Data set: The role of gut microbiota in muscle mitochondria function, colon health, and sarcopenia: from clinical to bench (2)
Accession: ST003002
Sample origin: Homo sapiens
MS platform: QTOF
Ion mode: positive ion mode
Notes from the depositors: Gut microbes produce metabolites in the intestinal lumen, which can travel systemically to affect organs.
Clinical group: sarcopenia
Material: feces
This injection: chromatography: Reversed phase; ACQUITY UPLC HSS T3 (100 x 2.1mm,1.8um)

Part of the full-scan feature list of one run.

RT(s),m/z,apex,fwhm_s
633,499.3,4.2e2,8
633,484.4,4.4e2,3
633,513.4,2.7e2,4
634,559.4,6.4e2,6
634,521.4,5.2e2,6
634,485.4,5.0e2,7
634,463.4,4.4e2,7
634,515.3,4.2e2,8
634,445.4,1.0e3,6
634,475.3,5.0e2,25
634,505.3,3.1e2,5
635,383.4,4.6e2,2
635,561.4,5.0e2,16
635,595.3,3.3e2,2
636,309.2,5.6e2,5
636,477.4,3.6e2,5
637,227.1,2.1e3,23
637,658.5,1.7e3,8
637,352.3,4.9e2,5
637,429.3,3.8e2,12
637,374.3,3.0e2,4
637,185.1,1.2e3,22
637,423.4,4.9e2,7
637,663.5,3.9e2,8
637,279.2,3.9e2,17
637,442.3,3.5e2,3
637,159.0,2.8e2,7
638,575.4,9.2e2,8
638,481.4,3.6e2,7
638,441.4,3.5e2,4
638,531.4,1.1e3,9
638,619.4,1.0e3,6
639,618.4,1.3e3,4
639,326.3,1.4e3,4
640,108.0,3.7e2,28
641,283.2,4.5e2,7
641,89.1,3.6e2,16
642,205.1,4.0e2,22
642,532.4,3.7e2,7
642,595.3,4.4e2,3
643,457.3,4.1e2,3
643,151.1,4.2e2,13
644,487.4,2.1e3,8
644,350.3,6.2e2,5
644,400.3,3.8e2,9
644,560.4,1.1e3,10
644,423.4,4.4e2,3
645,395.4,7.0e2,9
646,445.4,8.7e2,7
646,195.1,4.9e2,15
646,239.1,4.4e2,19
646,426.3,4.3e2,5
646,747.5,2.7e2,2
646,349.3,8.8e2,4
646,355.3,6.4e2,9
646,429.4,4.7e2,4
646,429.3,3.4e2,7
647,367.3,2.2e3,3
647,389.3,8.1e2,4
647,377.3,6.0e2,9
647,159.0,3.7e2,18
647,399.3,1.7e3,9
650,256.3,2.1e3,3
651,616.4,6.3e2,4
651,401.3,5.7e2,3
651,638.4,5.7e2,3
651,366.3,5.4e2,2
652,457.3,1.0e3,6
652,425.3,7.1e2,2
652,423.4,3.9e2,11
652,497.3,3.9e2,3
653,599.4,1.2e3,4
653,435.3,5.8e2,4
653,426.3,3.0e2,3
653,702.5,2.8e2,8
654,181.1,3.0e2,3
654,350.3,3.6e2,5
654,618.4,3.4e2,6
655,475.3,4.0e2,9
655,502.4,3.5e2,7
655,179.1,5.4e2,2
656,531.3,1.6e3,3
656,548.3,8.3e2,3
657,615.5,2.7e2,4
657,427.4,7.1e2,25
658,445.4,6.5e2,9
658,279.2,4.1e2,10
659,654.3,2.0e3,3
659,637.3,1.0e3,3
659,311.3,2.7e2,3
660,659.3,8.2e2,3
660,457.3,6.7e2,6
660,425.3,1.4e3,14
660,614.5,5.7e2,30
660,446.4,2.8e2,6
661,501.4,1.6e3,6
662,435.3,6.2e2,3
662,353.3,4.9e2,3
662,561.4,4.6e2,10
663,549.2,1.1e3,3
